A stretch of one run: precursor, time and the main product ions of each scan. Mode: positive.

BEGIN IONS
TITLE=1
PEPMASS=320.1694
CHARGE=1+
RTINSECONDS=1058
100.0479 999
108.9719 229
118.9187 128
122.9395 157
140.9532 464
144.0379 162
146.0980 231
146.9002 142
151.0752 349
152.9025 912
159.9012 229
160.8943 134
168.9055 94
170.0848 159
175.1177 92
184.8893 174
202.9088 158
203.1973 99
END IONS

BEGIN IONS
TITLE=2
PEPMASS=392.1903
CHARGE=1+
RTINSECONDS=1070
100.0457 999
100.0830 56
126.1375 71
158.0595 280
161.9808 93
165.0848 168
189.0327 156
195.8965 57
205.8482 182
216.8969 156
229.9445 59
244.9759 63
259.7985 58
262.9476 160
287.7984 77
301.1538 147
303.7824 147
313.0442 131
END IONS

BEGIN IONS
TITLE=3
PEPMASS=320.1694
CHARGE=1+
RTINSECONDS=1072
100.0493 999
101.0451 276
110.0613 88
116.9321 55
117.9570 247
125.0488 77
130.8864 96
140.9165 263
146.0683 55
152.0648 61
152.8923 165
153.0751 102
168.9112 93
184.9066 209
188.9133 55
202.9047 909
214.8559 176
215.8781 61
END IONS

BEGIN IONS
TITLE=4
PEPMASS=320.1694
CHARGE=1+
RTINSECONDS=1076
100.0467 999
102.0083 178
114.0681 380
114.8801 155
116.8735 273
123.0429 143
125.0604 473
126.9448 468
152.9007 412
153.9164 141
160.0341 704
165.9138 316
182.8644 255
186.9119 184
198.8248 157
202.9011 265
216.8522 233
217.1116 441
END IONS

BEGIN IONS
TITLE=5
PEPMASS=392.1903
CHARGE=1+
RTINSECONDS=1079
100.0469 999
100.1007 187
101.0509 330
122.0974 458
127.0656 245
132.9778 319
151.0756 367
199.9534 168
208.9258 295
214.8601 434
255.1349 474
258.8329 197
262.9620 142
269.8015 342
286.7840 195
292.8358 186
298.7987 208
366.2847 208
END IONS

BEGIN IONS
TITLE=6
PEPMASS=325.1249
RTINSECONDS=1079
106.0392 472
107.0872 519
146.8937 85
147.8690 53
160.9162 99
162.8727 309
164.8803 272
176.8745 87
187.8835 92
192.8759 127
198.9892 56
199.0226 78
202.9049 999
206.8336 63
208.0760 71
232.8654 146
265.1974 101
265.2263 60
END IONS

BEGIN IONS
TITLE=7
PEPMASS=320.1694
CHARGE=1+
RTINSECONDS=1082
100.0467 999
100.1301 104
109.1005 328
113.9795 59
130.9594 112
148.9837 127
160.9044 284
176.8939 178
183.9042 73
184.8970 243
198.9490 95
202.9077 896
229.8727 350
244.8833 136
257.8333 127
273.8285 91
287.7999 147
297.0254 60
END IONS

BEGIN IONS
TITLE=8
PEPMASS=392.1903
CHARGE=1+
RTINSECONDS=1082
100.0470 999
100.9492 76
125.0618 319
141.0644 159
196.8421 175
198.8898 285
200.9473 140
212.8789 134
214.8676 179
235.0720 113
237.0436 237
246.1345 128
251.8166 246
255.8435 77
274.8759 244
282.9786 150
287.3609 99
292.8526 82
END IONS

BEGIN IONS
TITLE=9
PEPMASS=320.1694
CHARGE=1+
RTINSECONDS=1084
100.0462 999
104.9731 286
113.9821 307
125.0541 287
126.0435 344
140.9560 188
144.9441 123
147.9117 118
171.0700 485
172.9207 101
183.1069 249
188.9190 151
189.0566 174
202.9123 517
220.8887 117
220.9216 106
242.8622 165
257.8427 100
END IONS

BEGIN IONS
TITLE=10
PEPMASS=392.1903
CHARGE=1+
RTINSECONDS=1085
100.0457 999
110.0715 234
112.9829 75
119.1354 77
171.0635 73
205.8471 220
220.0709 187
232.8633 247
267.8408 72
271.8445 105
274.8280 82
275.9621 97
286.8580 154
288.8466 177
293.8640 92
304.8040 138
322.0076 283
322.0784 68
END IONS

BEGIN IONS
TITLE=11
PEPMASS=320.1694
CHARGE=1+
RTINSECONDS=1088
100.0483 999
109.9593 55
115.0512 188
119.0162 39
120.9466 132
121.0919 49
125.0567 240
132.9610 44
144.9441 88
166.8986 150
202.9040 129
206.8574 115
212.0733 128
220.9174 230
251.2397 50
266.2158 47
299.8977 44
302.0594 50
END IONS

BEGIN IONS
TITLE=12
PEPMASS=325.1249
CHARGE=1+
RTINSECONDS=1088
105.0309 131
108.0823 463
126.8711 110
135.0439 348
137.0651 164
156.0866 203
162.9119 117
164.8757 406
176.9472 225
178.0566 496
182.0994 184
184.9244 465
187.8759 125
195.0026 379
202.0903 270
202.9083 999
204.8950 618
220.9133 137
END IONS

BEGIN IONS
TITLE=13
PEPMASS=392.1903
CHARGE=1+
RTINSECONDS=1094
100.0462 999
108.9628 151
119.0837 71
123.0633 163
133.9273 71
136.9356 360
138.9650 166
152.9020 209
197.0026 75
213.9917 176
214.8515 180
215.0738 141
232.8575 184
246.0660 79
248.9257 83
263.0479 118
302.2504 306
332.8054 194
END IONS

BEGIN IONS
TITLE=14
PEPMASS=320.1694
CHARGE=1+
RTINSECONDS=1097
100.0512 999
100.1057 75
117.0269 75
123.8336 58
125.0583 510
158.8989 297
184.8953 118
189.2113 45
197.9738 91
202.9070 603
212.2363 45
215.8702 65
218.8952 106
220.9232 72
256.8340 50
286.7864 53
287.8850 266
289.7021 56
END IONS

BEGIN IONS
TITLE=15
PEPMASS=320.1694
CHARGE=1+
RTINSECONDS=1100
100.0478 999
100.8511 87
101.0609 63
101.9123 39
107.0795 54
112.8953 102
113.8959 45
136.0575 210
146.1862 60
156.8890 64
159.8923 72
162.8377 92
172.9545 43
183.9129 141
202.9091 132
220.9059 69
230.8771 44
304.7052 44
END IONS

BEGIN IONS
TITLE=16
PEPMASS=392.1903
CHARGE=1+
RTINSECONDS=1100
100.0480 999
100.9696 192
101.0513 190
115.0020 407
117.0515 737
128.9516 252
162.8965 476
180.9052 170
192.8895 103
198.8743 122
220.1735 196
229.8511 159
232.8952 106
270.8120 391
276.8265 98
286.8465 262
288.7925 248
292.8411 252
END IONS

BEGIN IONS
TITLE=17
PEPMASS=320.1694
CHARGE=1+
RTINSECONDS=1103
100.0457 999
101.0471 133
113.0574 126
122.9848 394
125.0537 106
128.9935 86
130.9530 78
138.0886 186
147.0039 110
156.8847 205
168.9104 65
181.8960 100
182.1036 184
184.9008 118
188.8989 66
202.9064 528
211.1021 244
219.1088 80
END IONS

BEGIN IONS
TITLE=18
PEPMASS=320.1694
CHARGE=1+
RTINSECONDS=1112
100.0464 999
100.1164 76
111.8674 226
123.0408 329
129.0077 807
129.0450 512
151.9343 74
152.9489 115
155.9146 83
158.9231 91
168.0887 312
202.9045 587
214.8533 578
216.1382 234
231.8589 444
233.0387 197
262.8553 172
291.1093 123
END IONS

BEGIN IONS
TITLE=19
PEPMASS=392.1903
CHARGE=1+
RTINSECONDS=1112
100.0450 999
101.0545 113
122.9699 118
136.0640 206
142.9085 170
143.0556 101
149.0972 58
166.9417 67
191.0667 108
232.8656 200
254.8159 42
258.9131 40
260.8661 187
272.8058 206
274.8342 53
285.3004 241
292.8378 144
292.8849 54
END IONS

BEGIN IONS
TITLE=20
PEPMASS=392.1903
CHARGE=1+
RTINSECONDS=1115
100.0464 999
112.9704 44
171.0775 59
180.8878 39
182.9765 110
190.9354 73
210.0730 78
211.0617 39
214.8630 33
228.9335 50
258.9335 57
259.2330 27
259.2771 25
259.8452 49
260.7564 86
280.8966 91
286.8035 121
386.8096 39
END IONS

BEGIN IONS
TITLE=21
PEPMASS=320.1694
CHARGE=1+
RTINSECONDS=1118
100.0482 999
100.1000 106
108.0875 425
116.9647 92
119.0855 139
125.0530 231
125.0820 93
134.8856 146
136.0895 113
136.9239 145
172.8580 403
179.9741 245
202.9041 143
220.9197 133
221.7713 87
227.9544 94
232.8714 258
274.8418 169
END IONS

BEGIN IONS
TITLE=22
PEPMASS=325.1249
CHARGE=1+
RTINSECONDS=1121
116.0636 334
123.0754 463
123.1106 87
128.8718 290
130.8619 239
140.9118 99
143.0845 230
163.7966 75
171.8646 148
173.0957 511
176.8864 335
202.9111 697
205.9098 163
220.9139 309
233.8695 185
251.3061 137
263.0359 200
298.1223 999
END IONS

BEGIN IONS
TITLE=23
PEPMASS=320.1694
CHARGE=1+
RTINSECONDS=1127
100.0444 999
100.9102 65
101.0581 61
108.0781 185
111.0804 200
125.0582 249
128.0673 349
141.0667 88
167.0801 145
171.9937 66
176.8756 111
183.9587 153
184.9109 55
202.9063 200
214.8685 103
215.8624 103
256.8191 42
256.8769 37
END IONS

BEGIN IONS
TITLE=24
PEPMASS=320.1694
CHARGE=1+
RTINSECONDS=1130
100.0476 999
114.0154 93
122.9873 79
125.0530 356
143.0298 348
144.9136 362
154.9865 141
158.9132 211
179.0791 353
180.9112 84
202.9070 149
206.8954 126
212.8710 239
215.8631 204
220.9155 224
229.8794 114
234.0324 145
244.8799 78
END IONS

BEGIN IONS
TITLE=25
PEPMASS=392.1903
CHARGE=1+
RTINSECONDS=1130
100.0455 999
100.1401 83
101.0471 66
156.8857 292
168.9643 443
179.0244 45
196.0127 110
198.8844 72
201.9639 45
213.8661 55
254.8434 132
257.8401 183
258.8380 210
274.8335 45
286.8097 66
292.8464 110
298.6794 50
303.7878 59
END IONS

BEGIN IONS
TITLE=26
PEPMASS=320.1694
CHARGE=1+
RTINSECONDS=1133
100.0482 999
110.9170 370
120.9573 64
123.8313 53
125.0630 121
131.1258 43
149.0198 177
177.0528 42
184.9112 60
200.9278 457
200.9950 77
202.0828 54
202.9021 111
203.1404 83
215.8587 66
216.1065 95
227.2457 53
277.8803 337
END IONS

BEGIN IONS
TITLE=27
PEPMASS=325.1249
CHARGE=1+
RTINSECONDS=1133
121.1011 221
123.0807 111
127.0696 236
127.8766 122
128.0801 67
133.9871 237
134.8862 148
151.0444 93
163.9048 146
176.8877 90
202.9077 999
207.0085 87
210.8251 131
220.9269 160
222.0622 79
226.1202 102
244.8855 100
284.0060 69
END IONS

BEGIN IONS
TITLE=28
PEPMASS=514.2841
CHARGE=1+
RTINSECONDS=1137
133.0797 999
144.9276 137
185.0542 262
215.1335 275
217.1404 191
228.0868 566
251.0415 389
256.8273 241
278.8618 168
282.0506 138
309.0847 178
338.8010 341
380.2073 126
387.7466 212
389.7697 249
426.1082 556
457.1665 504
471.1891 158
END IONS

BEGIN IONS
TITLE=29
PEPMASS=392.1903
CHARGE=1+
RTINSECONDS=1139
100.0439 999
101.0502 151
112.9642 260
117.0536 207
136.0622 139
151.0150 372
160.9079 87
174.0869 131
186.9241 215
198.8129 138
206.8171 268
208.9375 390
215.8690 330
224.1667 122
230.9295 417
232.8702 130
238.1579 81
261.0406 140
END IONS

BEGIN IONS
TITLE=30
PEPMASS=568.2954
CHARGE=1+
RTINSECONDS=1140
100.0476 719
118.0590 78
137.1725 105
185.1111 174
187.0940 522
202.0605 999
219.0641 199
238.8555 155
271.0215 169
271.7244 85
272.8868 132
277.0340 132
281.0902 85
298.8876 227
320.8670 71
333.1230 88
446.2004 192
463.7177 541
END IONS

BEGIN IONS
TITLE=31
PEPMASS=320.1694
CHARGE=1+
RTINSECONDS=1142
100.0459 475
100.9548 170
101.9131 135
103.9597 88
115.8608 159
123.0561 190
125.0601 479
133.9194 190
140.9133 276
148.9414 97
162.8245 308
162.8578 95
167.9040 208
186.8429 104
188.0338 189
202.9076 999
270.7982 218
280.0545 124
END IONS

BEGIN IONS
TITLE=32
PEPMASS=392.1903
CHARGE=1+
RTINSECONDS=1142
100.0471 999
115.0401 117
128.0848 271
129.1651 81
134.9056 144
136.0601 155
155.0713 156
178.0959 92
196.9115 116
206.8221 101
230.8755 98
231.9068 509
238.9054 201
262.1275 106
262.8286 440
276.8719 220
288.7911 135
291.1798 428
END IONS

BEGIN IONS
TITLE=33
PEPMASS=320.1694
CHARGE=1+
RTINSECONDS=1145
100.0457 999
119.0916 175
125.0584 144
125.0817 60
138.0497 154
143.0293 106
171.1152 34
178.8728 49
184.8961 69
187.1548 51
200.9195 125
202.9042 292
203.0717 39
208.9218 55
218.8779 88
218.9096 43
223.8903 116
233.8619 164
END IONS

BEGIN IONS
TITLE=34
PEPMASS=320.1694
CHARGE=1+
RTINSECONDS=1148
100.0502 881
100.0882 146
100.9398 163
101.0568 109
106.0275 477
126.9419 256
155.0073 235
172.9348 203
174.0922 146
182.8993 170
184.8948 251
186.9827 153
192.0880 270
201.1060 155
202.0529 146
202.9092 999
220.9257 161
240.8844 201
END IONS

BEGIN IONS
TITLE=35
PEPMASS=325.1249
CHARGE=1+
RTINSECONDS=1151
118.8606 161
121.0625 143
136.9260 545
147.1253 81
160.1534 58
166.2157 57
169.0999 200
178.9465 211
179.1209 190
180.9260 114
201.7770 58
202.9028 999
203.0774 98
203.1273 59
209.0946 133
220.9170 465
258.2599 57
299.1842 57
END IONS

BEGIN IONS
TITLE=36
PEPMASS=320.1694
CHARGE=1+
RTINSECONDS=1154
100.0449 999
100.0805 286
101.0446 113
113.9619 369
118.9438 295
125.0546 578
140.9492 109
141.0704 348
172.0699 199
177.0972 217
184.8908 167
196.1033 146
202.9165 126
204.9254 102
205.0376 128
206.8155 151
246.8174 426
293.8731 105
END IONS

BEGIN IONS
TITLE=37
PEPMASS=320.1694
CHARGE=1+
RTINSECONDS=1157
100.0483 999
101.0754 83
120.0770 118
124.9417 95
124.9607 66
125.0630 205
144.8756 78
152.9048 116
163.9053 118
165.0708 181
173.1431 57
180.8595 48
186.9253 218
202.9093 220
220.9124 160
251.2242 34
270.8072 103
285.9836 69
END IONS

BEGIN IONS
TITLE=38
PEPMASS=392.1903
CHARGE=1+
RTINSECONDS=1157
100.0473 999
125.0566 117
136.0565 78
136.9309 290
147.0838 194
149.0954 196
187.1117 72
200.8816 229
214.8822 46
234.0916 172
244.8435 83
252.0263 54
268.7857 161
270.7820 74
274.3157 46
286.7909 53
333.6716 51
361.1956 46
END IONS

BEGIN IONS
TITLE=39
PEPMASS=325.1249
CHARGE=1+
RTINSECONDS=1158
113.9227 43
121.0891 338
137.8890 60
138.0017 77
172.8453 120
176.0417 999
176.2031 54
178.9510 189
184.9325 81
202.9146 192
203.8994 310
204.8999 201
216.8531 119
220.9123 423
221.8735 115
221.9356 49
222.9128 352
235.8573 493
END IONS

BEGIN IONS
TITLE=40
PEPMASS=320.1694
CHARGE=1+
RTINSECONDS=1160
100.0064 77
100.0466 999
101.0486 80
104.0590 165
105.0669 178
109.9788 76
118.9122 223
125.0582 977
129.0661 106
130.8850 191
136.0623 279
136.9201 285
145.0281 86
157.9350 150
172.8632 125
202.9044 430
220.9023 126
244.8802 121
END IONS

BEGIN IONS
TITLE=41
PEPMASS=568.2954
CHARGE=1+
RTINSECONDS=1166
100.0030 122
100.0448 999
117.0524 450
119.0219 238
161.0756 726
161.1185 149
168.0992 659
188.0629 699
188.1093 178
215.1094 446
241.2005 207
248.9465 225
267.1368 119
274.1093 282
295.7079 121
364.3041 134
364.7689 211
410.8121 150
END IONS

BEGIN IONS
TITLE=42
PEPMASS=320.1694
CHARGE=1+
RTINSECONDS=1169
100.0455 999
100.0962 213
101.0509 313
112.9019 322
125.0573 524
125.0787 439
125.1171 88
128.9549 210
132.8802 230
137.9189 90
152.8989 95
158.9102 474
159.9053 87
160.8660 382
172.9912 123
202.9133 461
204.9142 104
210.8902 293
END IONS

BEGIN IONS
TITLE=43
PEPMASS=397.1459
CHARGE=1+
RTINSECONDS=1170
143.0826 212
181.0595 370
205.0911 118
206.9011 277
207.1004 211
214.9182 345
224.0416 999
224.2251 94
224.2854 36
263.0268 233
263.0934 41
280.8940 176
282.0862 35
291.8529 48
296.1127 35
339.8275 35
343.2764 35
366.7983 42
END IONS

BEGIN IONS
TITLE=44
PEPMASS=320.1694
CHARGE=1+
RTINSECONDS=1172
100.0489 999
130.8599 77
130.9911 114
140.9251 89
142.8887 49
146.8592 65
152.9017 70
154.0845 89
156.8898 187
158.8650 188
163.8327 125
166.1308 89
190.8841 146
202.1308 47
214.8542 85
220.8986 132
256.8250 118
258.0963 131
END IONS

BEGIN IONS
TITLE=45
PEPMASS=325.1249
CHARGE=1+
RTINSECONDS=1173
109.9923 134
116.9944 294
134.9003 187
152.0031 361
152.9026 135
158.0460 206
172.8558 349
176.8973 457
184.9005 94
185.0099 265
188.8982 434
202.9051 999
214.8548 607
232.8720 206
233.0930 110
233.8701 402
234.8266 925
235.7901 108
END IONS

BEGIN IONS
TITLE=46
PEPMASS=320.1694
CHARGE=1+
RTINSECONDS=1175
100.0467 999
100.0931 121
106.0629 207
113.0344 389
125.0612 182
128.0551 509
131.0332 291
132.0752 143
135.0765 376
142.0734 187
180.0297 169
184.9179 269
199.0748 331
202.9074 893
216.8961 184
220.9136 194
260.8716 170
302.2078 159
END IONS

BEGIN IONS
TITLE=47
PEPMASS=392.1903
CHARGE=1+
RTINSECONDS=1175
100.0476 999
100.1284 135
120.8997 390
124.9383 369
154.8903 145
156.0393 146
172.9028 320
182.1865 85
183.0155 174
198.9046 75
200.9368 227
201.8842 84
216.0777 433
232.8676 491
236.8075 321
293.8344 86
303.7863 199
303.8661 78
END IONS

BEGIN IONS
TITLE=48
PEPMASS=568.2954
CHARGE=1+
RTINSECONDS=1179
100.0484 999
125.0545 229
140.0309 153
163.0609 249
171.0550 127
198.0919 179
264.1082 180
281.0977 262
297.1402 367
329.1284 162
330.1015 388
343.7818 217
350.8481 178
378.7736 172
429.9875 136
470.7849 215
539.1193 237
553.2095 222
END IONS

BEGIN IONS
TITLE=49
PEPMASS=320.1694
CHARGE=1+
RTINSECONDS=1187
100.0489 999
100.1202 41
100.9600 44
101.0570 92
101.9231 37
104.8981 67
111.0450 65
112.0440 156
118.9145 213
125.0189 167
144.8969 47
168.9106 128
170.0523 107
172.8576 170
184.8891 202
202.9092 479
222.8681 172
231.2294 49
END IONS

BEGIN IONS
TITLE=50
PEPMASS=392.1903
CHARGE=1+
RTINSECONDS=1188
100.0470 999
102.1349 122
105.0278 183
118.0874 365
121.1014 261
128.9444 473
141.0593 616
150.8988 182
152.9056 157
155.0020 139
177.8740 149
215.8609 158
231.0640 529
232.8674 422
254.8412 471
264.8582 158
274.8367 252
291.1539 228
END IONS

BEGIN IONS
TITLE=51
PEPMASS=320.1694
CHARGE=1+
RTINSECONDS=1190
100.0460 999
102.9250 118
132.9009 143
149.0467 254
151.8119 330
154.8837 350
155.0831 103
156.9726 196
159.0056 198
162.8334 246
183.9060 310
184.8983 258
188.9288 114
190.8059 108
202.9070 748
214.8622 244
215.8623 84
256.2043 130
END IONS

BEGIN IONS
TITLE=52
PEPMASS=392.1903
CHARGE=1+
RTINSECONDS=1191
100.0481 999
100.1050 83
128.8723 274
134.8871 225
136.0632 362
158.8993 267
162.8991 262
179.8604 105
187.0767 249
193.0297 179
214.8514 291
230.0222 168
232.8635 381
240.8515 318
258.8450 116
260.9152 118
268.8427 125
278.8330 380
END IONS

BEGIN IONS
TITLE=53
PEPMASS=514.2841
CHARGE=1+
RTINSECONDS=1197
100.0459 926
101.0464 999
110.0948 805
129.1014 332
138.1009 78
152.0437 85
176.0884 408
203.0988 97
215.1168 412
248.0070 78
281.1642 375
335.7599 338
352.8173 432
352.9420 86
393.1403 181
393.2248 80
502.2987 81
507.2180 122
END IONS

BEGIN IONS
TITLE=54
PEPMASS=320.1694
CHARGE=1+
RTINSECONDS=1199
100.0476 999
101.0418 119
102.9431 208
102.9722 111
125.0595 697
136.9264 198
150.8988 140
152.9112 141
156.8837 173
160.9076 105
168.9217 290
169.8772 278
196.9149 385
198.8918 282
202.9076 765
215.8577 125
243.8917 201
312.7997 150
END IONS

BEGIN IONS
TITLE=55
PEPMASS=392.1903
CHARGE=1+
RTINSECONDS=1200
100.0466 999
114.9464 92
121.0987 96
125.0539 86
127.0713 282
141.9064 144
156.0969 146
188.1515 54
191.1261 50
215.8718 155
226.8155 388
246.8902 38
251.1473 188
256.8231 74
259.9522 176
286.8001 84
287.8126 101
343.1273 251
END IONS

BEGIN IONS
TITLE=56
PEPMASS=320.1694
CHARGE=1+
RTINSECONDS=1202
100.0458 999
100.1303 29
101.0419 120
104.9020 58
159.1189 57
172.9083 73
176.8863 31
182.8335 32
184.8982 156
188.9068 40
199.7743 29
202.9060 101
207.8976 39
232.8644 47
244.8931 71
274.8325 165
283.2693 27
285.1169 125
END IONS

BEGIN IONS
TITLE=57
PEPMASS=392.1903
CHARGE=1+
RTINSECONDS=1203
100.0467 999
102.0531 157
105.0694 135
136.9344 79
163.1146 59
167.0357 145
198.8887 80
215.8716 58
222.0718 58
234.8603 121
244.8826 170
244.9562 47
274.0542 187
274.8305 163
287.7997 190
289.1202 377
292.8450 99
303.7869 71
END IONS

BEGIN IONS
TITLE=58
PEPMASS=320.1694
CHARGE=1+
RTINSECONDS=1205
100.0487 999
100.9541 66
125.0632 344
132.9662 77
140.9051 129
143.8559 82
148.9281 206
149.8805 203
149.9179 67
150.9026 280
151.8997 103
153.0596 125
160.8734 140
182.9041 158
184.8895 170
185.0915 95
201.0645 173
213.8314 175
END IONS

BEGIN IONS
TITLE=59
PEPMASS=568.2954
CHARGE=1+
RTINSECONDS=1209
100.0495 999
101.0489 239
112.0818 109
113.0645 273
115.0748 194
123.0416 315
125.0568 327
165.8395 87
172.0618 320
175.0526 661
231.9829 141
267.2742 141
325.1332 109
346.7711 265
386.7497 133
393.2541 141
415.9679 133
417.0886 340
END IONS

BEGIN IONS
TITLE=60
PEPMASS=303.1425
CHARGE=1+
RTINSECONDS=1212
102.9802 209
118.9278 999
138.9588 220
142.0768 543
145.0230 172
148.9016 275
152.9060 245
154.0044 299
155.0113 477
157.8680 285
164.8874 280
169.0969 334
186.0624 712
189.0538 256
198.9326 533
204.8062 160
229.0463 141
240.8529 160
END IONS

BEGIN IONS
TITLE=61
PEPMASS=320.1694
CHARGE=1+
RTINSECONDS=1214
100.0463 999
102.0506 147
118.0238 95
122.0607 82
125.0586 145
128.0400 233
132.9621 132
134.0929 72
135.1168 229
141.9969 101
143.0797 53
159.8887 211
183.0371 136
186.8734 50
202.9055 951
220.9298 45
231.0686 158
231.1034 91
END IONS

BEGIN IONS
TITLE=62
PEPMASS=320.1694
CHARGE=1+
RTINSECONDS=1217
100.0476 999
100.9133 39
101.0534 82
120.0781 184
125.0523 270
127.0544 62
132.8807 38
152.8998 62
156.8888 76
159.9026 56
160.9018 115
172.9387 195
184.8959 292
194.8798 111
198.0515 99
202.9106 268
214.8468 81
239.0654 177
END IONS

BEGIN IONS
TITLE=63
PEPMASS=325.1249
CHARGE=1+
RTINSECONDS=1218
101.0613 438
111.0808 252
116.9671 178
120.9077 93
136.9203 265
137.8795 120
138.9605 163
140.9079 79
165.9120 91
170.8607 217
176.8909 413
184.9084 106
193.0933 166
202.0815 162
202.9086 999
214.8483 240
222.8540 136
248.1147 176
END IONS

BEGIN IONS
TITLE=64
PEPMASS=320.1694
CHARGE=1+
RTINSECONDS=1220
100.0417 999
101.0424 294
103.9556 259
112.9593 232
121.0039 56
121.0948 241
123.0652 217
138.9999 99
146.0440 357
148.0942 56
152.8985 84
173.9973 178
176.9521 244
184.8901 132
200.0263 53
210.2020 115
220.9059 210
297.1271 63
END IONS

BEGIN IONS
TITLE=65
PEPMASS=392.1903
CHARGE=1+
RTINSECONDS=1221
100.0119 65
100.0457 999
101.0418 143
107.0595 141
118.9170 80
137.9784 84
146.9267 286
215.8649 119
232.8751 271
234.9050 98
241.1192 76
254.8356 134
259.9951 68
282.0832 145
285.8245 126
286.7849 127
288.7921 148
292.8493 80
END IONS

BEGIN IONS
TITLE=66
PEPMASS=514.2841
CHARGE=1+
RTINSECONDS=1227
100.0442 999
101.0183 395
113.0575 212
116.9836 135
117.0515 547
129.0190 324
151.0213 147
176.0411 141
179.0982 152
208.0539 96
232.0026 51
249.8623 110
300.6802 68
339.1023 42
356.9361 110
365.7849 67
391.3593 40
423.1315 115
END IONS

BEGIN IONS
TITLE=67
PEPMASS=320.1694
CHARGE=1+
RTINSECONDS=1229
100.0478 999
107.0792 57
109.0655 118
125.0576 89
126.0585 75
128.9976 63
131.0872 83
134.8936 87
135.0432 66
152.8936 96
159.9184 233
200.9283 102
202.9073 69
209.0580 90
214.8538 76
220.9086 70
244.8837 134
256.8187 60
END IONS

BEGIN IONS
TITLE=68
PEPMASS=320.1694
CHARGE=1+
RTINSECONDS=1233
100.0471 964
100.0931 198
100.9010 144
101.0569 565
112.9781 95
115.0403 367
119.0831 357
125.0621 182
125.9014 129
143.0296 668
145.0824 168
169.0879 116
170.1357 123
199.1240 155
202.9154 999
204.9050 328
252.8046 152
271.9270 101
END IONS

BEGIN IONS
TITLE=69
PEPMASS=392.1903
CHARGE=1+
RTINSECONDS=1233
100.0472 999
100.1137 108
101.0469 303
115.0183 160
115.9645 608
134.0748 77
139.1292 92
145.0118 164
151.0705 200
152.8995 152
183.1257 142
186.1024 299
212.0803 150
214.8519 155
235.1560 104
276.8315 327
289.8360 215
293.7240 116
END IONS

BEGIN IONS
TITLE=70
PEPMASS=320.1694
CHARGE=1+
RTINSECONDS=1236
100.0086 37
100.0472 999
112.1430 37
125.0576 876
133.0664 134
133.1046 51
134.8753 153
140.9526 74
165.0519 116
202.9053 576
202.9732 57
208.9953 42
215.8711 42
220.9222 120
231.8685 51
241.0979 90
292.2246 69
308.1631 39
END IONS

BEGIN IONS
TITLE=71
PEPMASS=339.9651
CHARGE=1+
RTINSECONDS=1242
101.0226 811
101.0556 393
101.1345 57
107.0524 124
112.0583 427
126.0883 501
133.0552 146
136.0778 999
140.9104 66
147.1193 270
160.0690 402
162.9053 183
210.8209 53
216.1404 55
270.1312 267
305.6728 66
314.0619 103
329.7705 56
END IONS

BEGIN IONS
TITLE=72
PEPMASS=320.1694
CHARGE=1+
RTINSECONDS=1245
100.0458 999
103.0084 121
107.0459 363
113.0575 322
113.1272 33
124.0710 154
126.0190 27
143.0727 25
155.0171 27
165.8395 30
185.1101 47
202.2244 37
202.9063 420
208.1473 34
220.9208 54
246.2319 37
287.0999 29
312.9771 42
END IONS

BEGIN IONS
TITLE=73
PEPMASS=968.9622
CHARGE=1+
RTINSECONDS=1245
169.1415 78
277.0662 54
313.1667 45
317.9751 165
335.0077 999
336.0178 201
531.7996 46
533.8017 53
562.9832 66
564.7820 51
618.4012 41
649.2795 43
651.2650 46
697.3594 51
727.2504 121
783.6434 67
807.7985 45
878.3831 58
END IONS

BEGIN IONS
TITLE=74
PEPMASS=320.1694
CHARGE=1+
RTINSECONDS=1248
100.0464 999
101.0532 364
102.9377 35
108.0858 211
119.0792 27
121.0732 32
169.9305 28
176.2142 24
190.7891 20
218.9448 145
220.0863 60
220.1650 27
220.9197 24
240.2590 27
247.1078 97
279.8906 43
END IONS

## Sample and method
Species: Homo sapiens
Acquired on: 6530 QTOF
Sample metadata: time: 0 h
Study: sildenafil human invitro metabolites as time
MassIVE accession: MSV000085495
